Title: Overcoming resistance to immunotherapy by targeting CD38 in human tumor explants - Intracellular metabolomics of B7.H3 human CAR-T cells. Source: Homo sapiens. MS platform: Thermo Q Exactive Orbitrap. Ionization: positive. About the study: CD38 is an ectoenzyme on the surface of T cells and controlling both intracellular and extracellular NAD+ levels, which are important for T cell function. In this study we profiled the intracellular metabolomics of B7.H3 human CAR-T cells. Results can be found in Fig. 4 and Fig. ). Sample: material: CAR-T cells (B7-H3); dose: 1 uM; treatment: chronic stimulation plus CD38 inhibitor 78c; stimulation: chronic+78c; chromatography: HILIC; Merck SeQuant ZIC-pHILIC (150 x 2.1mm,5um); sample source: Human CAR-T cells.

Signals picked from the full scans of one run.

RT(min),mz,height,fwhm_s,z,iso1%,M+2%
8.89,71.073,7.0e5,14,-,-,-
8.89,126.103,5.1e5,31,-,-,-
8.89,140.011,4.1e5,15,-,-,-
8.89,91.735,2.9e5,11,-,-,-
8.91,240.100,9.1e5,14,-,-,-
8.91,166.027,5.8e5,14,-,-,-
8.91,132.082,4.8e5,8,-,-,-
8.91,166.063,3.3e5,17,-,-,-
8.93,114.066,1.5e6,10,-,-,-
8.93,296.098,1.1e6,11,-,-,-
8.93,118.066,6.9e5,16,-,-,-
8.93,133.074,6.2e5,16,-,-,-
8.93,338.093,5.0e5,8,-,-,-
8.95,98.984,1.3e6,15,-,-,-
8.95,221.019,9.9e5,14,-,-,-
8.95,468.122,9.3e5,8,-,-,-
8.95,258.076,8.5e5,10,-,-,-
8.95,288.056,8.2e5,13,-,-,-
8.95,114.055,6.8e5,21,-,-,-
8.95,278.141,5.5e5,8,-,-,-
8.95,211.119,4.9e5,18,-,-,-
8.97,431.148,1.3e6,9,-,-,-
8.97,290.135,7.7e5,11,-,-,-
8.99,303.082,5.2e5,13,-,-,-
8.99,258.153,5.2e5,7,-,-,-
9.01,212.103,1.6e6,13,-,-,-
9.01,237.108,5.5e5,14,-,-,-
9.01,226.993,3.0e5,10,-,-,-
9.03,211.019,2.1e6,13,-,-,-
9.03,345.057,1.5e6,16,-,-,-
9.03,86.060,1.5e6,15,-,-,-
9.03,293.011,9.7e5,11,-,-,-
9.03,217.130,6.4e5,12,-,-,-
9.03,367.039,4.3e5,13,-,-,-
9.03,399.049,3.8e5,7,-,-,-
9.03,165.095,3.4e5,22,-,-,-
9.03,193.134,3.1e5,9,-,-,-
9.03,244.082,2.6e5,17,-,-,-
9.04,258.218,6.5e5,6,-,-,-
9.04,386.119,2.7e5,13,-,-,-
9.06,247.093,1.1e6,12,1,14,-
9.06,430.110,9.2e5,10,1,15,-
9.06,273.120,8.4e5,13,-,-,-
9.06,119.045,6.9e5,12,-,-,-
9.06,309.130,6.7e5,10,-,-,-
9.06,217.082,5.1e5,16,-,-,-
9.06,104.135,4.8e5,20,-,-,-
9.06,256.105,4.1e5,15,-,-,-
9.06,404.130,3.8e5,30,-,-,-
9.06,104.114,2.9e5,17,-,-,-
9.06,200.056,2.7e5,9,-,-,-
9.08,277.103,1.8e6,12,-,-,-
9.08,182.085,9.4e5,17,-,-,-
9.08,258.061,7.5e5,10,-,-,-
9.08,100.112,6.7e5,16,-,-,-
9.08,349.115,4.8e5,12,-,-,-
9.08,229.130,3.4e5,12,-,-,-
9.08,346.125,2.6e5,8,-,-,-
9.10,164.091,1.2e6,17,-,-,-
9.10,141.066,5.1e5,46,-,-,-
9.10,357.141,4.0e5,24,-,-,-
9.12,164.085,2.4e6,30,-,-,-
9.12,155.045,9.4e5,12,-,-,-
9.12,188.103,6.3e5,13,-,-,-
9.12,194.103,5.8e5,12,-,-,-
9.12,232.101,4.8e5,42,-,-,-
9.12,117.076,4.5e5,14,-,-,-
9.12,169.134,2.9e5,55,-,-,-
9.14,201.135,1.7e6,12,-,-,-
9.14,435.159,4.9e5,12,-,-,-
9.14,214.033,3.6e5,7,-,-,-
9.14,307.027,3.5e5,7,-,-,-
9.16,323.095,1.6e6,15,1,9,-
9.16,218.114,2.8e5,21,-,-,-
9.18,345.077,5.9e5,13,-,-,-
9.18,280.102,5.6e5,50,-,-,-
9.18,233.113,4.3e5,10,-,-,-
9.18,216.098,4.2e5,24,-,-,-
9.18,248.035,3.9e5,10,-,-,-
9.18,426.048,3.5e5,9,-,-,-
9.18,385.136,2.6e5,21,-,-,-
9.20,173.056,8.2e5,21,-,-,-
9.20,147.088,3.8e5,15,-,-,-
9.20,179.082,3.5e5,58,-,-,-
9.20,128.954,3.4e5,16,-,-,-
9.20,104.079,3.1e5,8,-,-,-
9.20,104.136,2.7e5,14,-,-,-
9.22,181.097,3.6e5,20,-,-,-
9.24,147.082,1.1e6,14,-,-,-
9.24,229.118,5.4e5,12,-,-,-
9.26,169.059,2.2e6,9,-,-,-
9.26,101.071,2.1e6,14,1,7,-
9.26,265.112,2.0e6,27,-,-,-
9.26,214.119,1.8e6,20,-,-,-
9.26,147.070,1.3e6,8,-,-,-
9.26,130.045,1.2e6,8,-,-,-
9.26,686.099,6.0e5,9,-,-,-
9.26,249.103,4.5e5,17,-,-,-
9.26,191.041,4.5e5,7,-,-,-
9.26,130.010,4.0e5,13,-,-,-
